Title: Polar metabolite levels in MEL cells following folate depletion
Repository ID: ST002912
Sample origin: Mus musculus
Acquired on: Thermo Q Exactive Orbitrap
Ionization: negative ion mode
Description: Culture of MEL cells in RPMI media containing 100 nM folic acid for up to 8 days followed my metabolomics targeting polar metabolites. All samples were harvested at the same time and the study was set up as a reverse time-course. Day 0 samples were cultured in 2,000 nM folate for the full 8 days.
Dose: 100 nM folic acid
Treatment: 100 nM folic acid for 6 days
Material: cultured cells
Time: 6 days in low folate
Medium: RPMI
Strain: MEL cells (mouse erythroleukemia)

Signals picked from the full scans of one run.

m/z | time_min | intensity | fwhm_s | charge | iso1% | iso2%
296.991 | 4.85 | 3.4e4 | 16 | - | - | -
338.089 | 4.85 | 2.9e4 | 10 | - | - | -
263.166 | 4.85 | 2.4e4 | 12 | - | - | -
281.100 | 4.88 | 1.1e5 | 44 | - | - | -
95.006 | 4.88 | 3.5e4 | 88 | - | - | -
251.166 | 4.88 | 2.8e4 | 23 | - | - | -
109.041 | 4.90 | 5.0e5 | 6 | - | - | -
135.971 | 4.90 | 4.8e5 | 152 | - | - | -
157.052 | 4.90 | 4.6e5 | 6 | - | - | -
173.084 | 4.90 | 4.0e5 | 6 | - | - | -
122.036 | 4.90 | 3.4e5 | 7 | - | - | -
120.057 | 4.90 | 2.8e5 | 12 | - | - | -
147.067 | 4.90 | 2.8e5 | 6 | - | - | -
186.079 | 4.90 | 2.7e5 | 7 | - | - | -
216.089 | 4.90 | 2.5e5 | 6 | - | - | -
115.004 | 4.90 | 2.1e5 | 27 | - | - | -
201.078 | 4.90 | 2.0e5 | 7 | - | - | -
185.083 | 4.90 | 2.0e5 | 6 | - | - | -
123.057 | 4.90 | 1.4e5 | 6 | - | - | -
124.052 | 4.90 | 1.2e5 | 9 | - | - | -
204.089 | 4.90 | 1.1e5 | 13 | - | - | -
173.047 | 4.90 | 1.1e5 | 10 | - | - | -
113.036 | 4.90 | 1.1e5 | 6 | - | - | -
190.073 | 4.90 | 1.0e5 | 10 | - | - | -
213.079 | 4.90 | 1.0e5 | 9 | - | - | -
242.105 | 4.90 | 9.7e4 | 9 | - | - | -
237.077 | 4.90 | 9.3e4 | 35 | - | - | -
238.109 | 4.90 | 9.3e4 | 6 | - | - | -
219.015 | 4.90 | 9.1e4 | 121 | - | - | -
222.034 | 4.90 | 8.6e4 | 29 | - | - | -
141.067 | 4.90 | 8.4e4 | 9 | - | - | -
125.036 | 4.90 | 8.3e4 | 9 | - | - | -
215.094 | 4.90 | 7.9e4 | 10 | - | - | -
188.094 | 4.90 | 7.7e4 | 6 | - | - | -
91.030 | 4.90 | 7.0e4 | 7 | - | - | -
127.052 | 4.90 | 6.8e4 | 7 | - | - | -
129.024 | 4.90 | 6.8e4 | 14 | - | - | -
204.065 | 4.90 | 6.8e4 | 14 | - | - | -
139.052 | 4.90 | 6.7e4 | 7 | - | - | -
180.077 | 4.90 | 6.6e4 | 13 | - | - | -
199.062 | 4.90 | 6.5e4 | 9 | - | - | -
197.083 | 4.90 | 6.5e4 | 7 | - | - | -
97.041 | 4.90 | 6.2e4 | 14 | - | - | -
226.110 | 4.90 | 6.1e4 | 9 | - | - | -
215.013 | 4.90 | 6.0e4 | 19 | - | - | -
196.011 | 4.90 | 5.5e4 | 73 | - | - | -
392.121 | 4.90 | 5.3e4 | 46 | - | - | -
83.025 | 4.90 | 5.1e4 | 54 | - | - | -
148.953 | 4.90 | 4.8e4 | 13 | - | - | -
153.031 | 4.90 | 4.8e4 | 17 | - | - | -
307.156 | 4.90 | 4.6e4 | 26 | - | - | -
191.029 | 4.90 | 4.6e4 | 7 | - | - | -
244.100 | 4.90 | 4.4e4 | 13 | - | - | -
239.093 | 4.90 | 3.8e4 | 38 | - | - | -
243.088 | 4.90 | 3.7e4 | 16 | - | - | -
101.025 | 4.93 | 3.6e5 | 75 | - | - | -
148.008 | 4.93 | 2.3e5 | 36 | - | - | -
147.046 | 4.93 | 2.1e5 | 17 | - | - | -
156.076 | 4.93 | 1.5e5 | 14 | - | - | -
245.078 | 4.93 | 4.4e4 | 42 | - | - | -
263.129 | 4.93 | 3.7e4 | 52 | - | - | -
248.055 | 4.93 | 3.0e4 | 12 | - | - | -
261.150 | 4.93 | 3.0e4 | 16 | - | - | -
738.512 | 4.93 | 2.9e4 | 32 | - | - | -
346.057 | 4.93 | 2.4e4 | 16 | - | - | -
310.903 | 4.95 | 3.6e5 | 6 | - | - | -
154.948 | 4.95 | 3.5e5 | 6 | - | - | -
194.940 | 4.95 | 2.7e5 | 6 | - | - | -
370.870 | 4.95 | 2.7e5 | 6 | - | - | -
292.892 | 4.95 | 1.9e5 | 6 | - | - | -
233.925 | 4.95 | 1.6e5 | 6 | - | - | -
174.955 | 4.95 | 1.5e5 | 7 | - | - | -
254.907 | 4.95 | 1.2e5 | 6 | - | - | -
344.148 | 4.95 | 6.7e4 | 41 | - | - | -
214.092 | 4.95 | 5.4e4 | 22 | - | - | -
191.108 | 4.95 | 4.4e4 | 79 | - | - | -
460.332 | 4.95 | 3.4e4 | 167 | - | - | -
467.194 | 4.95 | 3.1e4 | 17 | - | - | -
176.104 | 4.97 | 5.2e4 | 17 | - | - | -
167.070 | 4.97 | 3.9e4 | 17 | - | - | -
152.015 | 4.97 | 3.0e4 | 29 | - | - | -
185.112 | 4.97 | 3.0e4 | 44 | - | - | -
148.062 | 4.97 | 2.7e4 | 13 | - | - | -
164.036 | 4.97 | 2.6e4 | 13 | - | - | -
94.993 | 5.00 | 9.5e4 | 89 | - | - | -
279.124 | 5.00 | 2.7e4 | 29 | - | - | -
252.111 | 5.02 | 4.6e4 | 22 | - | - | -
99.045 | 5.05 | 2.7e4 | 29 | - | - | -
107.934 | 5.07 | 3.1e4 | 26 | - | - | -
188.940 | 5.10 | 4.9e5 | 45 | - | - | -
106.041 | 5.10 | 4.7e5 | 6 | - | - | -
145.052 | 5.10 | 4.1e5 | 6 | - | - | -
130.051 | 5.10 | 3.6e5 | 44 | - | - | -
163.063 | 5.10 | 3.5e5 | 6 | - | - | -
148.052 | 5.10 | 3.4e5 | 9 | - | - | -
109.041 | 5.10 | 3.3e5 | 6 | - | - | -
194.940 | 5.10 | 2.4e5 | 6 | - | - | -
310.903 | 5.10 | 1.8e5 | 7 | - | - | -
159.068 | 5.10 | 1.7e5 | 6 | - | - | -
157.052 | 5.10 | 1.7e5 | 6 | - | - | -
228.932 | 5.10 | 1.6e5 | 36 | - | - | -
133.052 | 5.10 | 1.5e5 | 12 | - | - | -
189.078 | 5.10 | 1.4e5 | 7 | - | - | -
184.968 | 5.10 | 1.4e5 | 44 | - | - | -
186.079 | 5.10 | 1.2e5 | 13 | - | - | -
173.083 | 5.10 | 1.2e5 | 7 | - | - | -
206.047 | 5.10 | 1.1e5 | 193 | - | - | -
181.051 | 5.10 | 9.7e4 | 38 | - | - | -
94.978 | 5.10 | 9.2e4 | 33 | - | - | -
174.955 | 5.10 | 9.1e4 | 12 | - | - | -
162.961 | 5.10 | 8.5e4 | 25 | - | - | -
244.906 | 5.10 | 7.7e4 | 45 | - | - | -
179.057 | 5.10 | 6.6e4 | 7 | - | - | -
135.067 | 5.10 | 6.4e4 | 15 | - | - | -
292.892 | 5.10 | 6.4e4 | 7 | - | - | -
129.025 | 5.10 | 5.9e4 | 42 | - | - | -
187.073 | 5.10 | 5.7e4 | 61 | - | - | -
134.973 | 5.10 | 5.7e4 | 184 | - | - | -
192.043 | 5.10 | 5.6e4 | 129 | - | - | -
146.966 | 5.10 | 5.2e4 | 48 | - | - | -
184.063 | 5.10 | 4.9e4 | 6 | - | - | -
111.057 | 5.10 | 4.9e4 | 9 | - | - | -
145.984 | 5.10 | 4.6e4 | 59 | - | - | -
140.966 | 5.10 | 4.0e4 | 192 | - | - | -
252.074 | 5.10 | 3.8e4 | 19 | - | - | -
94.950 | 5.10 | 3.7e4 | 45 | - | - | -
112.052 | 5.10 | 3.7e4 | 25 | - | - | -
288.121 | 5.10 | 3.7e4 | 44 | - | - | -
116.983 | 5.10 | 3.5e4 | 58 | - | - | -
160.970 | 5.10 | 3.4e4 | 55 | - | - | -
272.020 | 5.10 | 3.0e4 | 9 | - | - | -
200.942 | 5.10 | 2.9e4 | 10 | - | - | -
280.237 | 5.10 | 2.6e4 | 9 | - | - | -
192.104 | 5.12 | 3.0e4 | 26 | - | - | -
137.967 | 5.12 | 2.8e4 | 19 | - | - | -
235.954 | 5.14 | 2.6e4 | 12 | - | - | -
156.944 | 5.17 | 8.8e4 | 229 | - | - | -
168.051 | 5.17 | 6.9e4 | 67 | - | - | -
172.002 | 5.17 | 2.9e4 | 22 | - | - | -
272.884 | 5.17 | 2.7e4 | 25 | - | - | -
96.978 | 5.19 | 4.6e5 | 22 | - | - | -
125.900 | 5.19 | 5.2e4 | 15 | - | - | -
199.134 | 5.19 | 4.4e4 | 19 | - | - | -
191.010 | 5.19 | 3.5e4 | 12 | - | - | -
154.960 | 5.19 | 2.9e4 | 31 | - | - | -
323.151 | 5.19 | 2.7e4 | 15 | - | - | -
137.105 | 5.24 | 2.6e5 | 6 | - | - | -
91.040 | 5.24 | 1.9e5 | 9 | - | - | -
77.970 | 5.24 | 4.5e4 | 134 | - | - | -
195.906 | 5.24 | 4.0e4 | 57 | - | - | -
373.973 | 5.24 | 3.0e4 | 51 | - | - | -
226.084 | 5.27 | 2.6e5 | 19 | - | - | -
256.971 | 5.27 | 1.2e5 | 22 | - | - | -
258.968 | 5.27 | 3.6e4 | 22 | - | - | -
117.037 | 5.27 | 2.4e4 | 12 | - | - | -
82.954 | 5.29 | 1.6e5 | 26 | - | - | -
140.048 | 5.29 | 9.1e4 | 17 | - | - | -
151.040 | 5.29 | 3.0e4 | 38 | - | - | -
154.051 | 5.29 | 2.9e4 | 18 | - | - | -
251.129 | 5.29 | 2.6e4 | 13 | - | - | -
310.879 | 5.34 | 3.7e4 | 29 | - | - | -
311.151 | 5.34 | 3.1e4 | 22 | - | - | -
227.088 | 5.34 | 2.6e4 | 18 | - | - | -
132.057 | 5.36 | 6.1e4 | 9 | - | - | -
191.029 | 5.36 | 3.6e4 | 18 | - | - | -
211.135 | 5.36 | 3.0e4 | 18 | - | - | -
164.036 | 5.36 | 2.9e4 | 23 | - | - | -
341.197 | 5.36 | 2.8e4 | 22 | - | - | -
198.150 | 5.36 | 2.6e4 | 10 | - | - | -
164.021 | 5.36 | 2.5e4 | 16 | - | - | -
148.953 | 5.36 | 2.5e4 | 20 | - | - | -
220.179 | 5.36 | 2.5e4 | 23 | - | - | -
112.041 | 5.39 | 8.0e4 | 42 | - | - | -
201.114 | 5.39 | 3.2e4 | 59 | - | - | -
145.087 | 5.39 | 2.9e4 | 31 | - | - | -
122.033 | 5.39 | 2.7e4 | 16 | - | - | -
819.565 | 5.39 | 2.7e4 | 10 | - | - | -
220.888 | 5.39 | 2.5e4 | 29 | - | - | -
328.046 | 5.41 | 9.0e4 | 52 | - | - | -
188.021 | 5.41 | 8.7e4 | 71 | - | - | -
125.900 | 5.41 | 4.8e4 | 15 | - | - | -
385.094 | 5.41 | 3.5e4 | 64 | - | - | -
126.056 | 5.41 | 3.4e4 | 23 | - | - | -
274.982 | 5.41 | 2.8e4 | 16 | - | - | -
130.076 | 5.41 | 2.6e4 | 16 | - | - | -
241.182 | 5.41 | 2.5e4 | 22 | - | - | -
126.020 | 5.46 | 9.5e4 | 54 | - | - | -
242.008 | 5.46 | 4.7e4 | 46 | - | - | -
74.994 | 5.46 | 3.8e4 | 106 | - | - | -
499.202 | 5.46 | 3.7e4 | 9 | - | - | -
260.130 | 5.46 | 3.4e4 | 14 | - | - | -
411.142 | 5.46 | 3.3e4 | 17 | - | - | -
114.020 | 5.48 | 2.5e5 | 72 | - | - | -
130.081 | 5.48 | 9.8e4 | 12 | - | - | -
129.025 | 5.48 | 7.8e4 | 6 | - | - | -
259.964 | 5.48 | 6.9e4 | 52 | - | - | -
306.077 | 5.48 | 6.1e4 | 22 | - | - | -
173.027 | 5.48 | 5.7e4 | 75 | - | - | -
251.016 | 5.48 | 3.9e4 | 27 | - | - | -
204.089 | 5.48 | 3.1e4 | 9 | - | - | -
251.004 | 5.48 | 2.8e4 | 26 | - | - | -
296.999 | 5.48 | 2.6e4 | 36 | - | - | -
460.332 | 5.48 | 2.5e4 | 30 | - | - | -
130.082 | 5.51 | 1.9e5 | 13 | - | - | -
372.972 | 5.51 | 1.9e5 | 110 | - | - | -
158.083 | 5.51 | 8.6e4 | 26 | - | - | -
130.039 | 5.51 | 8.3e4 | 9 | - | - | -
130.127 | 5.51 | 7.5e4 | 22 | - | - | -
155.000 | 5.51 | 5.3e4 | 14 | - | - | -
113.000 | 5.51 | 4.8e4 | 78 | - | - | -
227.130 | 5.51 | 3.3e4 | 51 | - | - | -
94.950 | 5.51 | 3.0e4 | 32 | - | - | -
293.998 | 5.53 | 1.9e5 | 88 | - | - | -
129.024 | 5.53 | 1.2e5 | 35 | - | - | -
146.046 | 5.53 | 6.4e4 | 42 | - | - | -
245.048 | 5.53 | 4.0e4 | 12 | - | - | -
439.166 | 5.53 | 3.1e4 | 29 | - | - | -
220.147 | 5.53 | 2.8e4 | 16 | - | - | -
234.151 | 5.53 | 2.5e4 | 33 | - | - | -
136.101 | 5.56 | 3.4e5 | 17 | - | - | -
131.085 | 5.56 | 1.5e5 | 17 | - | - | -
269.027 | 5.56 | 8.4e4 | 48 | - | - | -
304.105 | 5.56 | 6.6e4 | 26 | - | - | -
347.044 | 5.56 | 6.6e4 | 12 | - | - | -
136.108 | 5.56 | 5.7e4 | 13 | - | - | -
467.195 | 5.56 | 5.0e4 | 19 | - | - | -
208.078 | 5.56 | 4.6e4 | 17 | - | - | -
210.114 | 5.56 | 4.4e4 | 14 | - | - | -
351.114 | 5.56 | 3.9e4 | 54 | - | - | -
94.956 | 5.56 | 2.8e4 | 36 | - | - | -
132.049 | 5.56 | 2.6e4 | 14 | - | - | -
275.169 | 5.56 | 2.5e4 | 16 | - | - | -
89.021 | 5.58 | 9.1e4 | 12 | - | - | -
283.165 | 5.58 | 4.9e4 | 14 | - | - | -
191.108 | 5.58 | 4.2e4 | 35 | - | - | -
191.009 | 5.58 | 3.9e4 | 17 | - | - | -
140.036 | 5.58 | 3.9e4 | 62 | - | - | -
307.156 | 5.58 | 3.4e4 | 33 | - | - | -
129.068 | 5.58 | 3.1e4 | 61 | - | - | -
165.093 | 5.58 | 3.1e4 | 51 | - | - | -
213.114 | 5.58 | 2.6e4 | 25 | - | - | -
130.094 | 5.60 | 8.6e4 | 20 | - | - | -
130.038 | 5.60 | 7.5e4 | 17 | - | - | -
170.080 | 5.60 | 7.3e4 | 13 | - | - | -
197.959 | 5.60 | 4.6e4 | 193 | - | - | -
199.134 | 5.60 | 3.4e4 | 30 | - | - | -
237.150 | 5.60 | 3.2e4 | 19 | - | - | -
226.109 | 5.60 | 3.0e4 | 22 | - | - | -
213.078 | 5.60 | 2.7e4 | 26 | - | - | -
82.030 | 5.60 | 2.6e4 | 20 | - | - | -
193.072 | 5.63 | 2.5e5 | 17 | - | - | -
299.260 | 5.63 | 5.2e4 | 46 | - | - | -
211.135 | 5.63 | 4.0e4 | 27 | - | - | -
78.967 | 5.63 | 3.2e4 | 45 | - | - | -
175.062 | 5.63 | 2.9e4 | 19 | - | - | -
370.870 | 5.63 | 2.8e4 | 7 | - | - | -
147.067 | 5.63 | 2.8e4 | 14 | - | - | -
225.150 | 5.63 | 2.7e4 | 17 | - | - | -
113.061 | 5.63 | 2.4e4 | 22 | - | - | -
257.090 | 5.65 | 2.9e5 | 17 | 1 | 11 | -
89.052 | 5.65 | 5.0e4 | 19 | - | - | -
295.996 | 5.65 | 4.8e4 | 23 | - | - | -
89.047 | 5.65 | 4.6e4 | 33 | - | - | -
223.135 | 5.65 | 4.2e4 | 39 | - | - | -
222.916 | 5.65 | 2.7e4 | 36 | - | - | -
219.078 | 5.68 | 3.8e4 | 9 | - | - | -
257.925 | 5.68 | 3.3e4 | 61 | - | - | -
139.976 | 5.68 | 3.2e4 | 10 | - | - | -
196.011 | 5.68 | 2.8e4 | 22 | - | - | -
96.978 | 5.70 | 3.6e5 | 17 | - | - | -
256.058 | 5.70 | 3.1e4 | 10 | - | - | -
137.987 | 5.70 | 2.8e4 | 25 | - | - | -
141.067 | 5.70 | 2.5e4 | 14 | - | - | -
155.002 | 5.72 | 4.8e5 | 9 | - | - | -
126.031 | 5.72 | 3.8e4 | 20 | - | - | -
252.995 | 5.72 | 3.5e4 | 75 | - | - | -
260.010 | 5.72 | 2.4e4 | 10 | - | - | -
173.119 | 5.72 | 2.4e4 | 9 | - | - | -
170.083 | 5.75 | 3.9e4 | 14 | - | - | -
155.023 | 5.77 | 3.1e4 | 17 | - | - | -
295.183 | 5.77 | 2.6e4 | 16 | - | - | -
142.999 | 5.80 | 1.4e5 | 16 | - | - | -
144.067 | 5.80 | 3.4e4 | 29 | - | - | -
159.103 | 5.80 | 3.3e4 | 20 | - | - | -
195.906 | 5.80 | 2.3e4 | 7 | - | - | -
129.015 | 5.82 | 6.8e4 | 6 | - | - | -
191.011 | 5.82 | 5.4e4 | 12 | - | - | -
313.090 | 5.82 | 3.2e4 | 17 | - | - | -
137.967 | 5.82 | 2.9e4 | 22 | - | - | -
283.192 | 5.82 | 2.4e4 | 9 | - | - | -
288.930 | 5.84 | 3.1e4 | 38 | - | - | -
220.888 | 5.84 | 2.9e4 | 10 | - | - | -
139.052 | 5.84 | 2.7e4 | 26 | - | - | -
185.112 | 5.84 | 2.4e4 | 17 | - | - | -
110.036 | 5.87 | 6.3e4 | 16 | - | - | -
101.989 | 5.87 | 2.6e4 | 30 | - | - | -
261.007 | 5.89 | 7.7e4 | 54 | - | - | -
271.229 | 5.89 | 2.8e4 | 23 | - | - | -
142.999 | 5.92 | 2.1e5 | 7 | - | - | -
274.021 | 5.92 | 5.2e4 | 40 | - | - | -
170.102 | 5.92 | 3.9e4 | 10 | - | - | -
125.047 | 5.94 | 3.3e5 | 19 | - | - | -
210.983 | 5.94 | 1.8e5 | 113 | - | - | -
275.003 | 5.94 | 3.6e4 | 36 | - | - | -
164.979 | 5.94 | 3.6e4 | 23 | - | - | -
187.049 | 5.94 | 3.3e4 | 23 | - | - | -
165.092 | 5.94 | 2.8e4 | 7 | - | - | -
114.936 | 5.97 | 8.3e4 | 6 | - | - | -
307.196 | 5.97 | 3.2e4 | 25 | - | - | -
411.143 | 5.97 | 2.7e4 | 20 | - | - | -
334.079 | 5.99 | 5.3e4 | 10 | - | - | -
170.081 | 5.99 | 4.8e4 | 12 | - | - | -
131.088 | 5.99 | 2.9e4 | 19 | - | - | -
207.139 | 5.99 | 2.6e4 | 13 | - | - | -
129.039 | 6.01 | 1.1e5 | 30 | - | - | -
267.074 | 6.01 | 8.4e4 | 20 | - | - | -
217.084 | 6.01 | 8.2e4 | 53 | - | - | -
125.901 | 6.01 | 6.3e4 | 30 | - | - | -
147.067 | 6.01 | 3.5e4 | 22 | - | - | -
217.036 | 6.04 | 1.0e5 | 55 | - | - | -
161.065 | 6.04 | 6.1e4 | 39 | - | - | -
136.108 | 6.04 | 4.4e4 | 16 | - | - | -
140.072 | 6.04 | 3.2e4 | 36 | - | - | -
196.026 | 6.04 | 3.1e4 | 13 | - | - | -
322.115 | 6.04 | 2.9e4 | 16 | - | - | -
173.082 | 6.04 | 2.5e4 | 10 | - | - | -
311.151 | 6.04 | 2.4e4 | 14 | - | - | -
250.040 | 6.06 | 8.2e4 | 55 | - | - | -
189.047 | 6.06 | 2.8e4 | 14 | - | - | -
150.002 | 6.06 | 2.6e4 | 10 | - | - | -
101.025 | 6.08 | 3.4e5 | 20 | - | - | -
130.137 | 6.08 | 5.1e4 | 19 | - | - | -
134.866 | 6.08 | 4.4e4 | 14 | - | - | -
151.052 | 6.08 | 2.8e4 | 39 | - | - | -
135.971 | 6.11 | 3.7e5 | 30 | - | - | -
172.026 | 6.11 | 1.7e5 | 88 | - | - | -
191.010 | 6.11 | 7.6e4 | 13 | - | - | -
159.030 | 6.11 | 6.5e4 | 27 | - | - | -
130.039 | 6.11 | 4.3e4 | 10 | - | - | -
123.057 | 6.11 | 3.4e4 | 35 | - | - | -
187.062 | 6.11 | 3.2e4 | 12 | - | - | -
150.018 | 6.11 | 3.1e4 | 25 | - | - | -
199.013 | 6.13 | 2.2e5 | 40 | - | - | -
89.022 | 6.13 | 1.1e5 | 45 | - | - | -
156.031 | 6.13 | 1.0e5 | 68 | - | - | -
137.025 | 6.13 | 5.1e4 | 80 | - | - | -
346.043 | 6.13 | 4.2e4 | 32 | - | - | -
154.051 | 6.13 | 3.1e4 | 36 | - | - | -
232.047 | 6.16 | 1.2e5 | 48 | - | - | -
114.936 | 6.16 | 1.1e5 | 27 | - | - | -
352.090 | 6.16 | 6.8e4 | 27 | - | - | -
88.997 | 6.16 | 5.0e4 | 10 | - | - | -
396.350 | 6.16 | 4.8e4 | 52 | - | - | -
485.205 | 6.16 | 4.8e4 | 39 | - | - | -
213.150 | 6.16 | 2.5e4 | 12 | - | - | -
178.044 | 6.18 | 8.6e4 | 29 | - | - | -
127.040 | 6.18 | 4.5e4 | 45 | - | - | -
87.009 | 6.20 | 4.8e5 | 14 | - | - | -
213.002 | 6.20 | 1.5e5 | 88 | - | - | -
103.004 | 6.20 | 8.9e4 | 12 | - | - | -
332.985 | 6.20 | 6.2e4 | 27 | - | - | -
122.025 | 6.20 | 5.4e4 | 12 | - | - | -
132.868 | 6.20 | 5.0e4 | 35 | - | - | -
100.004 | 6.23 | 3.6e5 | 66 | - | - | -
134.048 | 6.23 | 9.2e4 | 10 | - | - | -
216.015 | 6.23 | 8.9e4 | 61 | - | - | -
144.007 | 6.23 | 7.5e4 | 32 | - | - | -
89.053 | 6.23 | 4.9e4 | 32 | - | - | -
531.229 | 6.23 | 4.2e4 | 12 | - | - | -
256.992 | 6.25 | 1.7e5 | 29 | - | - | -
191.029 | 6.25 | 1.2e5 | 19 | - | - | -
129.014 | 6.25 | 1.1e5 | 17 | - | - | -
166.997 | 6.25 | 8.2e4 | 32 | - | - | -
131.072 | 6.25 | 7.9e4 | 10 | - | - | -
113.996 | 6.25 | 5.8e4 | 37 | - | - | -
325.042 | 6.25 | 4.8e4 | 40 | - | - | -
91.745 | 6.25 | 3.6e4 | 43 | - | - | -
274.981 | 6.25 | 2.4e4 | 14 | - | - | -
127.004 | 6.28 | 1.4e5 | 35 | - | - | -
392.049 | 6.28 | 1.4e5 | 29 | - | - | -
212.018 | 6.28 | 6.9e4 | 35 | - | - | -
225.065 | 6.28 | 6.5e4 | 17 | - | - | -
363.022 | 6.28 | 5.4e4 | 33 | - | - | -
242.221 | 6.28 | 4.6e4 | 12 | - | - | -
352.214 | 6.28 | 4.6e4 | 36 | - | - | -
327.058 | 6.28 | 4.1e4 | 16 | - | - | -
281.029 | 6.28 | 4.0e4 | 29 | - | - | -
114.992 | 6.28 | 3.8e4 | 17 | - | - | -
463.055 | 6.28 | 3.6e4 | 7 | - | - | -
148.034 | 6.30 | 3.2e5 | 38 | - | - | -
100.012 | 6.30 | 1.6e5 | 30 | - | - | -
129.024 | 6.30 | 1.6e5 | 19 | - | - | -
263.041 | 6.30 | 1.5e5 | 40 | - | - | -
290.946 | 6.30 | 1.4e5 | 23 | - | - | -
385.026 | 6.30 | 1.1e5 | 22 | - | - | -
125.900 | 6.30 | 1.0e5 | 14 | - | - | -
162.041 | 6.30 | 8.5e4 | 36 | - | - | -
367.042 | 6.30 | 6.5e4 | 19 | - | - | -
384.098 | 6.30 | 6.4e4 | 30 | - | - | -
121.032 | 6.30 | 6.4e4 | 35 | - | - | -
